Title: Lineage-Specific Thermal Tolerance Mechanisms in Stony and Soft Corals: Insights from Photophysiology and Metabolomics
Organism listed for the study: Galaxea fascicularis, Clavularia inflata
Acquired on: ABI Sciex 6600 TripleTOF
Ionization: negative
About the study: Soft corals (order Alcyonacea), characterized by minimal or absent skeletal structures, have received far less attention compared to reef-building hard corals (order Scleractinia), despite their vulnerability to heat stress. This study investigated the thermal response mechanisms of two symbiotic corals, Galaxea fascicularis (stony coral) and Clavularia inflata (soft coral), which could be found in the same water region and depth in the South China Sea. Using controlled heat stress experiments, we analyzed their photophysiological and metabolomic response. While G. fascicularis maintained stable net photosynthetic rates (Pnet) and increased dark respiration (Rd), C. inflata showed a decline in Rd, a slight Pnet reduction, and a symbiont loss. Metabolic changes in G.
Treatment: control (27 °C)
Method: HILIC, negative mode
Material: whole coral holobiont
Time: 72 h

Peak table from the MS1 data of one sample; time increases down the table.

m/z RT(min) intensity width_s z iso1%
458.138 0.74 5.3e4 3 1 31
399.138 0.75 2.4e5 3 - -
278.113 0.75 1.0e5 3 1 19
524.185 0.75 1.0e5 3 1 33
234.123 0.75 8.3e4 3 - -
193.097 0.75 6.6e4 3 - -
264.097 0.75 6.4e4 3 - -
220.108 0.75 5.4e4 3 1 17
174.066 0.75 4.7e4 3 - -
209.056 0.77 4.2e5 4 1 13
61.989 0.77 1.5e5 9 - -
228.050 0.77 9.8e4 3 1 12
406.124 0.77 7.6e4 7 1 39
215.055 0.77 6.6e4 6 1 13
331.263 0.78 4.2e6 3 1 22
632.453 0.78 7.4e4 3 1 37
308.122 0.78 6.8e4 2 - -
175.024 0.78 4.9e4 9 - -
329.247 0.79 4.2e5 3 1 25
274.092 0.79 1.1e5 3 - -
371.187 0.79 6.0e4 4 1 15
129.019 0.79 5.0e4 7 - -
303.233 0.80 9.8e6 3 1 20
305.245 0.80 7.6e5 3 1 18
789.550 0.80 2.3e5 3 1 53
307.262 0.80 2.0e5 3 1 19
224.023 0.80 1.6e5 11 1 7
259.241 0.80 1.3e5 3 1 17
293.112 0.80 7.2e4 3 - -
668.365 0.80 7.1e4 3 1 42
787.535 0.80 5.5e4 3 - -
309.277 0.80 4.6e4 3 - -
301.216 0.81 2.0e6 3 1 23
281.248 0.81 1.2e6 3 1 20
283.262 0.81 1.1e6 3 1 21
327.232 0.81 1.1e6 3 1 24
279.232 0.81 7.8e5 3 1 21
277.216 0.81 5.1e5 3 1 20
392.144 0.81 3.6e5 4 1 20
761.520 0.81 2.5e5 3 1 48
239.066 0.81 6.7e4 6 - -
357.171 0.81 6.1e4 6 1 19
640.333 0.81 5.0e4 3 1 31
255.233 0.82 3.6e6 3 1 15
253.217 0.82 2.5e6 3 1 16
275.201 0.82 9.9e5 3 1 20
267.097 0.82 5.0e4 4 - -
251.201 0.83 2.2e5 3 - -
249.184 0.83 5.9e4 3 - -
278.077 0.83 5.0e4 4 - -
477.047 0.83 4.6e4 12 - -
227.201 0.84 1.1e6 3 1 16
225.185 0.84 1.9e5 3 - -
313.102 0.84 9.7e4 4 1 17
849.403 0.85 8.8e5 3 1 48
851.413 0.85 5.5e5 3 1 41
847.396 0.85 5.0e5 3 1 50
276.982 0.85 4.8e5 3 1 10
875.421 0.85 4.5e5 3 1 49
199.170 0.85 3.4e5 3 1 14
873.411 0.85 1.7e5 3 1 52
345.242 0.85 1.5e5 4 1 23
373.102 0.85 1.1e5 63 1 25
827.420 0.85 1.1e5 3 - -
825.405 0.85 1.0e5 2 - -
829.434 0.85 8.7e4 3 - -
827.485 0.85 6.8e4 2 - -
829.499 0.85 6.2e4 3 - -
805.445 0.85 5.3e4 2 1 48
832.465 0.85 4.8e4 3 - -
377.015 0.86 7.7e4 3 1 14
375.017 0.86 7.0e4 3 1 15
518.075 0.87 2.1e5 3 1 22
453.027 0.87 7.9e4 10 1 26
413.289 0.89 1.2e6 3 1 26
325.201 0.89 1.3e5 3 1 20
80.917 0.90 1.2e6 13 - -
78.919 0.90 1.2e6 13 - -
317.211 0.91 1.9e5 7 1 23
491.064 0.91 1.7e5 6 1 20
347.257 0.91 1.2e5 4 1 23
317.087 0.91 8.6e4 6 1 19
315.195 0.93 5.5e4 5 1 24
393.028 0.94 1.0e5 6 1 14
385.257 0.95 1.8e5 3 1 24
229.012 0.95 9.6e4 3 - -
292.976 0.95 9.6e4 4 1 10
363.252 0.96 1.8e5 5 1 22
321.107 0.96 4.8e4 10 1 32
266.980 0.96 4.7e4 4 - -
267.981 0.97 2.4e5 15 1 9
264.982 0.97 4.9e4 4 - -
591.205 0.99 5.3e4 11 1 31
319.226 1.00 3.8e5 4 1 22
301.216 1.00 5.8e4 4 1 19
289.179 1.01 6.4e4 5 1 19
365.268 1.02 4.0e5 5 1 25
347.257 1.02 6.1e4 5 1 24
359.221 1.03 6.1e4 8 1 24
227.023 1.04 9.0e5 12 1 8
